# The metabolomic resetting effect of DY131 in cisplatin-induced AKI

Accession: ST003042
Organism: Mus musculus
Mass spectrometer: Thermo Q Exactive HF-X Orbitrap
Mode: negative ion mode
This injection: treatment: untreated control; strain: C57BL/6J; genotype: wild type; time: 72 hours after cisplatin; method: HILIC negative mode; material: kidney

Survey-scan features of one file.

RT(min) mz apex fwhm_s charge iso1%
7.49 227.201 1.6e4 6 - -
7.51 501.053 2.0e5 5 - -
7.51 288.950 4.1e4 17 - -
7.51 409.053 3.9e4 4 - -
7.51 209.030 3.2e4 6 - -
7.52 184.001 1.1e5 7 - -
7.52 422.025 9.3e4 5 - -
7.52 266.088 5.5e4 5 - -
7.52 160.910 1.8e4 21 - -
7.55 343.020 1.7e5 8 - -
7.55 328.941 1.0e5 4 - -
7.55 168.990 1.0e5 9 - -
7.55 79.956 8.3e4 6 - -
7.55 248.983 7.9e4 8 - -
7.55 349.968 6.7e4 6 - -
7.55 187.097 5.1e4 27 - -
7.55 159.102 2.4e4 9 - -
7.57 176.916 2.1e5 4 - -
7.57 336.036 7.6e4 5 - -
7.57 339.096 4.2e4 7 - -
7.57 384.984 3.7e4 6 - -
7.57 402.986 3.5e4 11 - -
7.57 282.251 3.0e4 27 - -
7.58 266.957 1.3e5 5 - -
7.58 287.016 1.0e5 7 - -
7.58 496.073 9.7e4 6 - -
7.58 252.914 3.3e4 19 - -
7.58 280.236 2.4e4 13 - -
7.60 261.002 1.1e5 15 - -
7.60 382.550 3.2e4 7 - -
7.60 160.039 2.2e4 8 - -
7.62 760.070 1.4e5 4 - -
7.62 359.050 9.1e4 5 - -
7.62 125.034 3.0e4 19 - -
7.63 254.958 1.1e5 6 - -
7.63 338.934 8.2e4 6 - -
7.63 370.960 5.8e4 6 - -
7.65 333.058 1.8e5 4 - -
7.65 278.967 1.8e5 7 - -
7.65 85.028 1.6e5 7 - -
7.65 535.038 6.2e4 4 - -
7.65 419.541 5.1e4 13 - -
7.65 238.905 4.8e4 8 - -
7.65 308.978 4.7e4 9 - -
7.65 290.967 3.9e4 8 - -
7.65 177.039 1.9e4 8 - -
7.66 326.978 1.6e5 5 - -
7.66 116.070 1.1e5 188 - -
7.66 214.012 6.1e4 5 - -
7.66 336.024 4.7e4 4 - -
7.66 311.979 4.1e4 3 - -
7.66 368.999 3.4e4 4 - -
7.66 246.985 3.2e4 11 - -
7.68 211.000 6.0e4 5 - -
7.68 232.925 4.6e4 3 - -
7.68 305.968 1.9e4 10 - -
7.69 194.021 1.3e5 12 - -
7.69 463.016 1.1e5 4 - -
7.69 495.042 9.0e4 5 - -
7.69 618.085 4.2e4 4 - -
7.69 242.006 3.9e4 16 - -
7.69 383.012 3.2e4 6 - -
7.69 297.152 2.8e4 25 - -
7.69 413.023 2.8e4 4 - -
7.69 373.067 2.6e4 4 - -
7.69 164.071 2.5e4 14 - -
7.69 168.102 2.1e4 7 - -
7.69 160.910 2.0e4 20 - -
7.69 294.934 1.6e4 6 - -
7.71 317.109 8.8e4 6 - -
7.71 274.056 8.1e4 4 - -
7.71 273.001 7.7e4 7 - -
7.71 196.001 4.6e4 7 - -
7.71 266.088 4.3e4 6 - -
7.71 250.012 2.2e4 9 - -
7.71 150.055 2.1e4 7 - -
7.72 213.027 1.1e5 5 - -
7.72 446.071 8.9e4 5 - -
7.72 100.003 2.5e4 16 - -
7.74 487.099 1.5e5 4 - -
7.74 547.119 1.1e5 4 - -
7.74 360.082 3.4e4 10 - -
7.74 439.017 2.6e4 7 - -
7.74 218.006 2.5e4 8 - -
7.74 253.217 2.2e4 19 - -
7.74 280.236 2.0e4 11 - -
7.75 226.012 1.2e5 13 - -
7.75 621.083 7.6e4 5 - -
7.75 603.074 5.9e4 5 - -
7.75 271.105 4.8e4 4 - -
7.75 225.027 4.4e4 9 - -
7.75 243.038 4.3e4 5 - -
7.75 195.050 4.1e4 15 - -
7.75 330.996 3.8e4 10 - -
7.75 210.972 3.6e4 4 - -
7.75 118.040 3.4e4 10 - -
7.75 309.856 3.4e4 15 - -
7.75 306.857 2.9e4 15 - -
7.75 125.023 2.2e4 8 - -
7.75 314.857 2.2e4 13 - -
7.75 311.856 2.0e4 13 - -
7.75 367.027 1.7e4 8 - -
7.77 244.022 1.1e5 8 - -
7.77 398.015 5.5e4 7 - -
7.77 209.029 2.8e4 26 - -
7.79 85.003 4.7e4 4 - -
7.79 695.086 4.6e4 4 - -
7.79 270.001 3.8e4 4 - -
7.79 181.985 2.1e4 9 - -
7.79 303.083 2.0e4 4 - -
7.80 166.974 8.2e4 8 - -
7.80 184.984 6.2e4 5 - -
7.80 455.046 4.7e4 6 - -
7.80 376.979 4.6e4 7 - -
7.80 369.021 4.3e4 6 - -
7.80 378.080 4.1e4 4 - -
7.80 258.038 3.2e4 9 - -
7.80 293.176 2.6e4 17 - -
7.80 380.999 2.0e4 8 - -
7.80 160.039 1.8e4 11 - -
7.82 378.994 1.6e5 4 - -
7.82 243.027 7.8e4 4 - -
7.82 241.022 6.2e4 3 - -
7.82 320.028 2.4e4 5 - -
7.83 288.949 9.7e4 14 - -
7.83 268.013 9.5e4 4 - -
7.83 497.023 5.9e4 6 - -
7.83 189.039 5.1e4 6 - -
7.83 312.855 4.7e4 16 - -
7.83 145.049 3.3e4 44 - -
7.83 308.855 2.5e4 14 - -
7.85 338.038 1.6e5 5 - -
7.85 311.001 9.8e4 4 - -
7.85 246.062 9.7e4 3 - -
7.85 199.001 8.4e4 8 - -
7.85 82.953 4.0e4 17 - -
7.85 500.022 2.9e4 8 - -
7.85 86.023 2.0e4 4 - -
7.85 240.870 1.7e4 9 - -
7.86 231.027 8.8e4 5 - -
7.86 274.033 3.6e4 7 - -
7.86 156.000 3.2e4 5 - -
7.86 158.909 2.2e4 9 - -
7.86 150.055 2.0e4 8 - -
7.88 266.958 1.7e5 6 - -
7.88 168.990 1.7e5 5 - -
7.90 555.065 4.8e4 4 - -
7.91 98.955 2.0e5 13 - -
7.91 661.074 1.3e5 4 - -
7.91 406.050 7.5e4 5 - -
7.91 321.973 7.2e4 6 - -
7.91 445.016 4.0e4 5 - -
7.91 257.006 3.3e4 19 - -
7.91 272.000 3.0e4 7 - -
7.91 250.144 2.1e4 20 - -
7.91 164.034 2.1e4 17 - -
7.93 196.894 1.7e5 11 - -
7.93 414.845 1.2e5 8 - -
7.93 314.905 6.9e4 9 - -
7.93 330.032 5.3e4 4 - -
7.93 158.924 5.1e4 11 - -
7.93 197.894 1.9e4 8 - -
7.94 135.044 3.6e4 12 - -
7.94 91.029 2.6e4 53 - -
7.94 218.946 2.5e4 8 - -
7.96 146.045 2.4e5 6 - -
7.96 334.879 8.8e4 8 - -
7.96 190.035 8.5e4 5 - -
7.96 102.055 4.8e4 10 - -
7.96 512.823 3.9e4 8 - -
7.96 162.055 2.1e4 7 - -
7.96 92.024 1.9e4 14 - -
7.97 294.962 2.0e5 5 - -
7.97 234.941 1.9e5 5 - -
7.97 259.022 1.6e5 5 - -
7.97 292.922 1.2e5 8 - -
7.97 254.913 9.0e4 8 - -
7.97 350.999 7.8e4 5 - -
7.97 499.039 5.2e4 4 - -
7.97 276.004 4.0e4 12 - -
7.97 481.028 3.7e4 8 - -
7.99 196.037 1.5e5 11 - -
7.99 156.990 9.8e4 7 - -
7.99 223.987 6.8e4 7 - -
7.99 580.057 5.6e4 4 - -
7.99 412.882 3.7e4 7 - -
8.01 320.989 9.1e4 5 - -
8.01 351.983 8.4e4 4 - -
8.01 114.055 6.2e4 41 - -
8.01 317.146 3.4e4 6 - -
8.01 118.040 3.1e4 12 - -
8.02 242.990 2.4e5 5 - -
8.02 132.029 1.3e5 5 - -
8.02 204.014 8.6e4 4 - -
8.02 677.111 6.8e4 6 - -
8.04 438.019 1.8e5 4 - -
8.04 360.035 1.8e5 5 - -
8.04 378.045 6.4e4 4 - -
8.05 322.957 2.2e5 4 - -
8.05 275.088 1.7e5 3 - -
